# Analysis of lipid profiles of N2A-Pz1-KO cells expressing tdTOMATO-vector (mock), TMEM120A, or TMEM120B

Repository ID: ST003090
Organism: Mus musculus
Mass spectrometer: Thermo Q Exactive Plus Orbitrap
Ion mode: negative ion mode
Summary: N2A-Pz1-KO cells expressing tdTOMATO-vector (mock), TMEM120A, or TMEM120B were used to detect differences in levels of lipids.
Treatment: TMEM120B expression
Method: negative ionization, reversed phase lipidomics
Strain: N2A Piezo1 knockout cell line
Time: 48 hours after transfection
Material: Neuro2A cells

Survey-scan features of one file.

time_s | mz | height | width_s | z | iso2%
909 | 727.5096 | 1.6e5 | 19 | - | -
909 | 754.6955 | 6.8e4 | 11 | - | -
909 | 668.5915 | 6.6e4 | 12 | - | -
909 | 945.7406 | 5.9e4 | 16 | - | -
909 | 327.1803 | 5.4e4 | 160 | - | -
910 | 257.2398 | 1.1e5 | 6 | - | -
910 | 701.9975 | 9.4e4 | 15 | - | -
910 | 685.5561 | 8.3e4 | 11 | - | -
910 | 897.6853 | 6.2e4 | 9 | 1 | -
910 | 325.3110 | 4.9e4 | 33 | - | -
910 | 739.5106 | 4.5e4 | 19 | - | -
910 | 393.2678 | 4.5e4 | 131 | - | -
910 | 503.4830 | 3.4e5 | 11 | 1 | -
910 | 892.7314 | 6.2e4 | 12 | - | -
910 | 918.7189 | 4.5e4 | 15 | - | -
911 | 916.7402 | 2.1e5 | 16 | - | -
911 | 728.0124 | 1.1e5 | 17 | - | -
911 | 873.8675 | 5.6e4 | 12 | - | -
911 | 768.7113 | 4.2e4 | 10 | - | -
911 | 651.6408 | 3.2e5 | 10 | 1 | 15
911 | 428.8736 | 2.2e5 | 478 | - | -
911 | 459.3266 | 1.9e5 | 472 | - | -
911 | 561.5616 | 1.6e5 | 11 | 1 | -
911 | 519.3477 | 9.2e4 | 196 | - | -
911 | 694.6733 | 5.6e4 | 11 | - | -
911 | 788.9773 | 5.2e4 | 32 | - | -
911 | 529.4984 | 4.9e4 | 9 | - | -
911 | 613.5813 | 4.1e4 | 9 | - | -
912 | 890.7252 | 3.1e5 | 14 | 1 | -
912 | 667.5878 | 1.4e5 | 12 | - | -
912 | 652.6248 | 7.1e4 | 8 | - | -
912 | 693.6052 | 4.9e4 | 11 | - | -
912 | 788.6567 | 4.8e4 | 12 | - | -
912 | 473.2825 | 4.6e4 | 52 | - | -
912 | 575.5772 | 3.2e5 | 13 | 1 | -
912 | 1157.6243 | 2.0e5 | 11 | 1 | -
912 | 917.7436 | 1.4e5 | 15 | - | -
912 | 426.8766 | 1.3e5 | 338 | - | -
912 | 944.7370 | 1.0e5 | 15 | - | -
912 | 856.6833 | 1.0e5 | 11 | - | -
912 | 761.6324 | 6.5e4 | 12 | 1 | -
912 | 283.1039 | 5.1e4 | 347 | - | -
913 | 736.6833 | 2.7e5 | 11 | - | -
913 | 934.7411 | 8.3e4 | 14 | - | -
913 | 702.4992 | 5.1e4 | 12 | - | -
913 | 893.6997 | 4.6e4 | 13 | - | -
913 | 1160.5993 | 6.8e4 | 8 | - | -
913 | 723.6154 | 4.7e4 | 12 | - | -
914 | 857.6872 | 4.6e4 | 14 | - | -
914 | 715.0043 | 9.7e4 | 20 | 2 | -
914 | 779.6021 | 5.5e4 | 12 | - | -
915 | 741.6618 | 4.2e4 | 6 | - | -
915 | 933.7385 | 2.6e5 | 16 | - | -
916 | 737.6867 | 1.3e5 | 11 | - | -
916 | 491.4831 | 1.3e5 | 10 | 1 | -
916 | 1020.7669 | 9.6e4 | 15 | - | -
916 | 771.5890 | 6.1e4 | 10 | - | -
916 | 728.5148 | 5.8e4 | 21 | - | -
916 | 798.6056 | 4.2e4 | 12 | - | -
917 | 984.7676 | 2.8e5 | 17 | - | -
917 | 591.6084 | 2.0e5 | 22 | 1 | -
917 | 257.2398 | 1.0e5 | 4 | - | -
917 | 797.6894 | 6.0e4 | 9 | - | -
917 | 739.6575 | 5.7e4 | 9 | - | -
917 | 857.6493 | 5.6e4 | 10 | 1 | -
917 | 680.6481 | 4.2e4 | 9 | - | -
917 | 1041.7571 | 4.9e4 | 16 | - | -
918 | 962.7305 | 6.8e4 | 14 | - | -
918 | 935.7092 | 1.0e5 | 17 | 1 | -
918 | 773.6319 | 4.9e4 | 9 | - | -
919 | 1040.7539 | 7.3e4 | 16 | - | -
919 | 985.7710 | 1.7e5 | 17 | - | -
919 | 241.0198 | 1.6e5 | 268 | - | -
919 | 687.5711 | 7.9e4 | 11 | - | -
919 | 715.5941 | 4.1e4 | 3 | - | -
920 | 961.7270 | 1.2e5 | 17 | - | -
920 | 1021.7700 | 5.6e4 | 12 | - | -
921 | 290.9688 | 1.1e5 | 113 | - | -
921 | 239.0957 | 6.3e4 | 143 | - | -
921 | 765.6546 | 6.3e4 | 9 | - | -
921 | 738.7001 | 4.9e4 | 10 | - | -
921 | 714.5897 | 8.8e4 | 9 | - | -
921 | 843.8576 | 8.7e4 | 12 | 1 | -
921 | 669.6039 | 6.6e4 | 11 | - | -
921 | 915.9139 | 4.6e4 | 11 | 1 | -
922 | 695.6209 | 8.9e4 | 12 | - | -
922 | 588.5053 | 5.6e4 | 10 | - | -
922 | 713.5863 | 9.1e4 | 11 | - | -
922 | 740.6054 | 9.0e4 | 11 | - | -
922 | 799.6476 | 6.9e4 | 11 | - | -
922 | 709.7092 | 5.7e4 | 12 | - | -
922 | 651.6040 | 5.6e4 | 11 | - | -
923 | 479.4832 | 1.8e5 | 11 | 1 | -
923 | 671.5750 | 6.3e4 | 10 | 1 | -
923 | 541.4752 | 1.1e5 | 10 | 1 | -
923 | 782.7267 | 6.5e4 | 12 | - | -
923 | 627.5359 | 5.9e4 | 9 | 1 | -
924 | 587.5019 | 1.3e5 | 11 | - | -
924 | 257.2397 | 1.0e5 | 3 | - | -
924 | 723.7246 | 8.0e4 | 13 | - | -
924 | 568.4947 | 7.6e4 | 9 | 1 | -
924 | 531.5142 | 2.5e5 | 12 | 1 | -
924 | 604.6116 | 5.5e4 | 15 | - | -
924 | 696.6245 | 5.4e4 | 12 | - | -
925 | 919.7595 | 6.2e4 | 16 | - | -
925 | 739.6020 | 4.1e4 | 10 | - | -
926 | 589.5928 | 4.6e4 | 25 | 1 | -
926 | 603.6082 | 1.0e5 | 14 | - | -
927 | 918.7561 | 8.9e4 | 16 | - | -
927 | 751.6486 | 5.3e4 | 15 | 1 | -
927 | 621.6468 | 5.1e4 | 12 | - | -
927 | 944.7733 | 4.4e4 | 13 | - | -
927 | 605.6239 | 2.6e5 | 15 | - | -
927 | 617.6244 | 1.8e5 | 12 | 1 | -
927 | 816.7469 | 7.0e4 | 9 | 1 | -
927 | 682.6376 | 4.3e4 | 12 | - | -
928 | 257.2398 | 1.0e5 | 6 | - | -
928 | 215.0925 | 4.6e4 | 75 | - | -
928 | 680.6575 | 4.2e4 | 10 | - | -
928 | 764.7162 | 4.1e4 | 9 | - | -
929 | 606.6273 | 1.1e5 | 15 | 1 | -
929 | 988.7929 | 8.3e4 | 27 | 1 | -
929 | 901.7166 | 5.1e4 | 12 | - | -
930 | 961.7718 | 1.0e5 | 15 | 1 | -
930 | 799.7048 | 4.5e4 | 9 | 1 | -
931 | 963.7430 | 4.8e4 | 15 | 1 | -
931 | 1068.7872 | 4.1e4 | 13 | 1 | -
932 | 716.6054 | 6.9e4 | 9 | - | -
932 | 1012.7983 | 2.3e5 | 15 | - | -
932 | 766.7318 | 4.8e4 | 10 | - | -
933 | 987.7866 | 2.3e5 | 17 | - | -
933 | 257.2397 | 1.0e5 | 4 | - | -
933 | 989.7578 | 6.8e4 | 17 | - | -
933 | 885.9039 | 7.1e4 | 11 | 1 | -
934 | 633.6556 | 1.5e5 | 21 | 1 | -
934 | 742.6209 | 1.2e5 | 11 | 1 | -
934 | 715.6022 | 1.1e5 | 10 | - | -
934 | 801.6633 | 8.7e4 | 9 | 1 | -
934 | 717.5982 | 4.7e4 | 8 | - | -
934 | 810.7577 | 4.6e4 | 11 | 1 | -
935 | 1013.8017 | 1.4e5 | 17 | - | -
935 | 741.6175 | 9.6e4 | 10 | - | -
935 | 768.6387 | 8.8e4 | 10 | 1 | -
936 | 792.6827 | 1.0e5 | 11 | 1 | -
936 | 673.5924 | 5.3e4 | 10 | - | -
936 | 697.6367 | 5.9e4 | 10 | 1 | -
937 | 827.6787 | 7.1e4 | 9 | - | -
937 | 791.6793 | 1.8e5 | 11 | - | -
937 | 803.6730 | 5.9e4 | 9 | 1 | -
938 | 863.6962 | 1.0e5 | 10 | 1 | 21
938 | 723.6520 | 6.4e4 | 11 | - | -
939 | 793.6162 | 5.3e4 | 9 | 1 | -
940 | 559.5461 | 5.1e4 | 11 | - | -
940 | 1038.8134 | 4.7e4 | 14 | - | -
942 | 818.7626 | 2.6e5 | 10 | 1 | 17
942 | 765.7733 | 4.3e4 | 12 | - | -
942 | 776.6179 | 6.4e4 | 57 | - | -
942 | 646.6589 | 4.2e4 | 12 | - | -
943 | 659.6709 | 1.4e5 | 14 | - | -
943 | 845.7835 | 6.2e4 | 11 | - | -
943 | 663.6933 | 4.7e4 | 12 | - | -
943 | 647.6713 | 1.8e5 | 14 | 1 | -
943 | 257.8191 | 5.0e4 | 53 | - | -
944 | 661.6867 | 3.2e5 | 15 | - | -
944 | 753.6644 | 5.0e4 | 11 | - | -
944 | 271.8349 | 4.7e4 | 45 | - | -
944 | 844.7802 | 1.1e5 | 10 | - | -
945 | 645.6555 | 8.2e4 | 14 | - | -
945 | 927.9501 | 5.5e4 | 9 | - | -
945 | 225.1497 | 4.4e4 | 20 | - | -
945 | 660.6744 | 7.1e4 | 13 | - | -
946 | 662.6900 | 1.5e5 | 15 | - | -
946 | 1015.8174 | 2.1e5 | 16 | 1 | 10
946 | 263.9497 | 5.8e4 | 89 | - | -
946 | 928.9536 | 4.1e4 | 10 | - | -
947 | 242.2207 | 4.7e4 | 216 | - | -
947 | 1017.7885 | 7.3e4 | 15 | - | -
948 | 1041.8325 | 1.8e5 | 18 | - | -
948 | 675.7041 | 1.0e5 | 26 | 1 | -
949 | 768.6831 | 2.6e5 | 10 | 1 | -
949 | 775.6153 | 1.0e5 | 59 | - | -
949 | 1043.8038 | 4.7e4 | 16 | - | -
950 | 1014.8141 | 2.9e5 | 18 | - | -
950 | 770.6542 | 6.2e4 | 10 | 1 | -
950 | 743.6335 | 6.2e4 | 10 | - | -
950 | 286.0392 | 4.3e4 | 12 | - | -
950 | 794.6984 | 1.9e5 | 10 | 1 | -
951 | 1040.8291 | 2.8e5 | 19 | - | -
951 | 1066.8470 | 5.0e4 | 19 | 1 | -
952 | 257.2398 | 1.2e5 | 252 | - | -
952 | 819.7102 | 6.6e4 | 11 | 1 | -
952 | 793.6950 | 3.2e5 | 10 | - | -
952 | 725.6677 | 4.4e4 | 10 | - | -
953 | 1113.5997 | 6.2e4 | 10 | - | -
954 | 255.8221 | 4.2e4 | 65 | - | -
954 | 286.0391 | 5.5e4 | 4 | - | -
954 | 562.5650 | 5.5e4 | 10 | - | -
955 | 847.7992 | 1.2e5 | 10 | - | -
957 | 846.7958 | 2.0e5 | 10 | - | -
957 | 561.5617 | 1.2e5 | 11 | - | -
957 | 286.0391 | 4.8e4 | 5 | - | -
957 | 687.7038 | 4.9e4 | 16 | - | -
957 | 898.7828 | 4.1e4 | 10 | - | -
958 | 848.8021 | 4.6e4 | 9 | - | -
959 | 937.7735 | 1.7e5 | 12 | 1 | -
959 | 897.7795 | 7.2e4 | 10 | - | -
961 | 703.7352 | 1.8e5 | 18 | 1 | -
961 | 689.7197 | 1.1e5 | 17 | - | -
961 | 701.7193 | 7.9e4 | 14 | 1 | -
961 | 923.7946 | 7.6e4 | 9 | 1 | 27
961 | 286.0387 | 4.2e4 | 4 | - | -
961 | 872.8112 | 4.1e4 | 10 | - | -
963 | 1042.8446 | 1.8e5 | 19 | 1 | -
963 | 690.7229 | 6.3e4 | 16 | - | -
964 | 1068.8625 | 2.4e5 | 20 | 1 | -
964 | 1045.8192 | 5.0e4 | 17 | 1 | -
965 | 795.7108 | 1.1e5 | 9 | 1 | 22
965 | 1044.8505 | 4.6e4 | 18 | - | -
966 | 1054.8911 | 6.1e4 | 12 | - | -
967 | 1071.8370 | 4.6e4 | 19 | 1 | -
968 | 821.7258 | 1.8e5 | 10 | 1 | 21
968 | 1053.8879 | 8.2e4 | 12 | - | -
968 | 343.2852 | 5.8e4 | 228 | - | -
970 | 847.7433 | 7.4e4 | 11 | - | -
971 | 298.1562 | 7.1e4 | 328 | - | -
971 | 874.8266 | 5.9e4 | 9 | 1 | -
972 | 717.7506 | 6.4e4 | 29 | - | -
972 | 286.0392 | 5.0e4 | 10 | - | -
972 | 848.7467 | 4.3e4 | 11 | - | -
973 | 926.8137 | 7.2e4 | 11 | 1 | -
974 | 286.0390 | 5.3e4 | 3 | - | -
975 | 925.8102 | 1.2e5 | 10 | - | -
975 | 900.8419 | 5.5e4 | 10 | - | -
976 | 941.7630 | 5.9e4 | 10 | 1 | -
977 | 968.7814 | 5.8e4 | 11 | 1 | -
977 | 926.8570 | 5.5e4 | 12 | 1 | -
977 | 1027.8211 | 4.3e4 | 9 | - | -
978 | 951.8280 | 1.1e5 | 11 | 1 | -
979 | 745.7816 | 1.3e5 | 18 | 1 | -
979 | 743.7657 | 5.2e4 | 17 | 1 | -
980 | 286.0391 | 5.4e4 | 8 | - | -
980 | 732.7693 | 4.3e4 | 16 | - | -
981 | 1097.8964 | 4.2e4 | 18 | - | -
982 | 731.7661 | 8.2e4 | 19 | - | -
982 | 278.1843 | 4.9e4 | 258 | - | -
984 | 849.7590 | 2.7e5 | 10 | 1 | -
985 | 263.0353 | 7.0e4 | 186 | - | -
985 | 286.0391 | 6.2e4 | 4 | - | -
985 | 1096.8931 | 5.5e4 | 20 | - | -
985 | 446.9692 | 4.8e4 | 67 | - | -
986 | 875.7743 | 1.3e5 | 11 | - | -
986 | 851.7655 | 5.7e4 | 9 | - | -
986 | 759.7990 | 4.5e4 | 24 | 1 | -
988 | 201.1133 | 5.2e4 | 167 | - | -
988 | 876.7777 | 7.5e4 | 12 | - | -
990 | 286.0390 | 5.6e4 | 3 | - | -
990 | 257.0146 | 4.6e4 | 256 | - | -
991 | 902.8575 | 5.7e4 | 11 | 1 | -
992 | 928.8727 | 1.6e5 | 11 | - | -
993 | 953.8435 | 1.0e5 | 11 | 1 | -
993 | 969.7938 | 5.7e4 | 15 | 1 | 38
993 | 996.8123 | 5.0e4 | 12 | - | -
994 | 929.8761 | 9.8e4 | 11 | - | -
994 | 429.0540 | 5.6e4 | 31 | - | -
994 | 299.2016 | 5.4e4 | 183 | - | -
994 | 955.8935 | 4.9e4 | 10 | - | -
994 | 993.8376 | 3.4e5 | 13 | 1 | 23
994 | 979.8586 | 8.6e4 | 10 | - | -
995 | 286.0390 | 6.7e4 | 5 | - | -
996 | 954.8901 | 7.4e4 | 9 | - | -
996 | 267.2330 | 4.6e4 | 51 | - | -
999 | 787.8302 | 8.3e4 | 19 | - | -
999 | 286.0391 | 8.0e4 | 7 | - | -
999 | 980.8620 | 5.7e4 | 10 | - | -
999 | 447.0055 | 4.2e4 | 140 | - | -
1000 | 773.8146 | 5.3e4 | 17 | - | -
1000 | 263.0716 | 4.5e4 | 176 | - | -
1002 | 417.2105 | 4.2e4 | 244 | - | -
1005 | 877.7899 | 2.1e5 | 11 | 1 | -
1005 | 286.0391 | 7.2e4 | 4 | - | -
1005 | 788.8333 | 5.0e4 | 20 | - | -
1005 | 340.2031 | 1.2e5 | 430 | - | -
1006 | 904.8085 | 7.0e4 | 10 | - | -
1007 | 467.2438 | 1.9e5 | 429 | - | -
1008 | 903.8051 | 1.0e5 | 11 | - | -
1009 | 429.0522 | 5.7e4 | 13 | - | -
1009 | 241.0563 | 4.5e4 | 121 | - | -
1009 | 931.8917 | 6.8e4 | 10 | 1 | -
1011 | 930.8883 | 1.0e5 | 10 | - | -
1011 | 956.9059 | 9.4e4 | 10 | 1 | -
1013 | 1021.8682 | 1.0e5 | 15 | 1 | 30
1013 | 981.8743 | 4.3e4 | 9 | 1 | -
1016 | 286.0391 | 6.9e4 | 10 | - | -
1017 | 350.1253 | 7.7e4 | 370 | - | -
1018 | 318.9045 | 5.4e4 | 234 | - | -
1020 | 345.9686 | 4.7e4 | 56 | - | -
1021 | 829.8763 | 5.4e4 | 20 | - | -
1021 | 429.0538 | 6.8e4 | 15 | - | -
1022 | 271.2279 | 4.9e4 | 185 | - | -
1023 | 286.0389 | 7.8e4 | 2 | - | -
1024 | 315.2539 | 6.6e4 | 300 | - | -
1024 | 890.8691 | 4.1e4 | 11 | - | -
1025 | 830.8465 | 4.4e4 | 8 | 1 | -
1025 | 241.1083 | 4.1e4 | 152 | - | -
1025 | 286.0390 | 8.9e4 | 3 | - | -
1025 | 429.0539 | 6.2e4 | 5 | - | -
1028 | 623.9175 | 2.0e5 | 473 | - | -
1028 | 243.9530 | 5.4e4 | 47 | - | -
1028 | 905.8208 | 4.6e4 | 10 | 1 | -
1028 | 815.8608 | 4.2e4 | 22 | - | -
1028 | 429.0530 | 6.3e4 | 3 | - | -
1029 | 239.1290 | 8.1e4 | 9 | - | -
1032 | 468.2472 | 7.6e4 | 392 | - | -
1032 | 429.0533 | 5.7e4 | 4 | - | -
1032 | 958.9216 | 5.1e4 | 10 | 1 | 41
1032 | 239.1290 | 8.3e4 | 13 | - | -
1034 | 429.0537 | 8.1e4 | 3 | - | -
1038 | 286.0390 | 8.8e4 | 13 | - | -
1040 | 286.0390 | 8.3e4 | 4 | - | -
1042 | 429.0533 | 8.1e4 | 13 | 1 | -
1043 | 1053.8876 | 6.3e4 | 9 | 1 | 31
1045 | 228.1604 | 4.7e4 | 46 | - | -
1045 | 286.0390 | 7.8e4 | 6 | - | -
1046 | 297.2798 | 5.9e4 | 244 | - | -
1046 | 343.0512 | 4.8e4 | 105 | - | -
1047 | 624.9194 | 6.1e4 | 271 | - | -
1047 | 619.9230 | 5.0e4 | 49 | - | -
1047 | 315.0564 | 1.8e5 | 405 | - | -
1048 | 233.1031 | 6.0e4 | 153 | - | -
1048 | 479.3228 | 1.5e5 | 365 | - | -
1048 | 343.1240 | 1.5e5 | 407 | - | -
1048 | 427.2829 | 1.1e5 | 31 | - | -
1048 | 340.2103 | 9.9e4 | 11 | - | -
1048 | 261.0668 | 5.1e4 | 12 | - | -
1049 | 858.8793 | 2.2e5 | 11 | 1 | 18
1049 | 918.8995 | 1.7e5 | 11 | 1 | 27
1049 | 292.0250 | 1.4e5 | 429 | - | -
1049 | 239.1289 | 9.6e4 | 9 | - | -
1049 | 315.0928 | 9.2e4 | 403 | - | -
1050 | 341.2226 | 4.6e4 | 13 | - | -
1050 | 399.2515 | 9.7e4 | 18 | - | -
1051 | 368.2417 | 1.1e5 | 14 | - | -
1051 | 429.0533 | 7.0e4 | 11 | - | -
1051 | 246.0384 | 4.6e4 | 15 | - | -
1051 | 313.1914 | 4.4e4 | 13 | - | -
1052 | 239.0956 | 5.9e4 | 15 | - | -
1052 | 291.9887 | 6.3e4 | 372 | - | -
1053 | 239.1289 | 8.6e4 | 5 | - | -
1054 | 286.0390 | 8.8e4 | 6 | - | -
1054 | 431.0478 | 6.6e4 | 118 | - | -
1055 | 239.0953 | 4.7e4 | 2 | - | -
1056 | 345.0844 | 5.4e4 | 105 | - | -
1057 | 344.0916 | 8.2e4 | 349 | - | -
1057 | 286.0390 | 8.7e4 | 4 | - | -
1059 | 239.0954 | 5.7e4 | 6 | - | -
1059 | 286.0389 | 9.4e4 | 3 | - | -
1059 | 429.0537 | 7.0e4 | 10 | - | -
1060 | 389.2908 | 6.2e4 | 242 | - | -
1064 | 200.9974 | 5.0e4 | 176 | - | -
1064 | 286.0389 | 9.7e4 | 3 | - | -
1065 | 239.1289 | 8.8e4 | 3 | - | -
1067 | 228.2050 | 5.1e4 | 184 | - | -
1068 | 239.1289 | 8.8e4 | 16 | - | -
1068 | 239.0956 | 5.6e4 | 12 | - | -
1070 | 417.3221 | 9.6e4 | 385 | - | -
1070 | 429.0539 | 8.6e4 | 11 | - | -
1070 | 286.0390 | 9.2e4 | 5 | - | -
1073 | 429.0534 | 7.4e4 | 3 | - | -
1073 | 286.0390 | 9.9e4 | 6 | - | -
1075 | 429.0539 | 8.9e4 | 3 | - | -
1078 | 216.9922 | 4.9e4 | 113 | - | -
1080 | 283.0797 | 4.2e4 | 51 | - | -
1080 | 239.0956 | 5.2e4 | 13 | - | -
1085 | 286.0390 | 1.2e5 | 9 | - | -
1085 | 239.1288 | 6.9e4 | 4 | - | -
1086 | 429.0540 | 1.1e5 | 15 | - | -
1087 | 239.1288 | 7.2e4 | 2 | - | -
1088 | 286.0389 | 1.1e5 | 4 | - | -
1088 | 341.0923 | 7.5e4 | 380 | - | -
1092 | 239.1289 | 7.9e4 | 6 | - | -
1094 | 338.2393 | 1.4e5 | 350 | - | -
1094 | 286.0390 | 1.1e5 | 6 | - | -
1094 | 405.3009 | 5.4e4 | 116 | - | -
1094 | 239.0955 | 5.1e4 | 3 | - | -
1100 | 239.1289 | 8.5e4 | 6 | 1 | -
1100 | 286.0390 | 1.2e5 | 5 | - | -
1104 | 239.1289 | 7.8e4 | 4 | - | -
1104 | 217.0286 | 5.4e4 | 268 | - | -
1106 | 410.1617 | 5.0e4 | 59 | - | -
1107 | 239.0956 | 5.4e4 | 20 | - | -
1109 | 286.0390 | 1.2e5 | 9 | - | -
1115 | 239.1289 | 7.4e4 | 11 | - | -
1116 | 286.0390 | 1.2e5 | 8 | - | -
1121 | 239.1288 | 7.2e4 | 3 | - | -
1122 | 341.9116 | 4.2e4 | 188 | - | -
1123 | 239.0955 | 5.6e4 | 8 | - | -
1124 | 345.9686 | 7.6e4 | 258 | - | -
1128 | 286.0389 | 1.3e5 | 13 | - | -
1138 | 239.0956 | 5.6e4 | 17 | - | -
1138 | 239.1289 | 7.9e4 | 8 | - | -
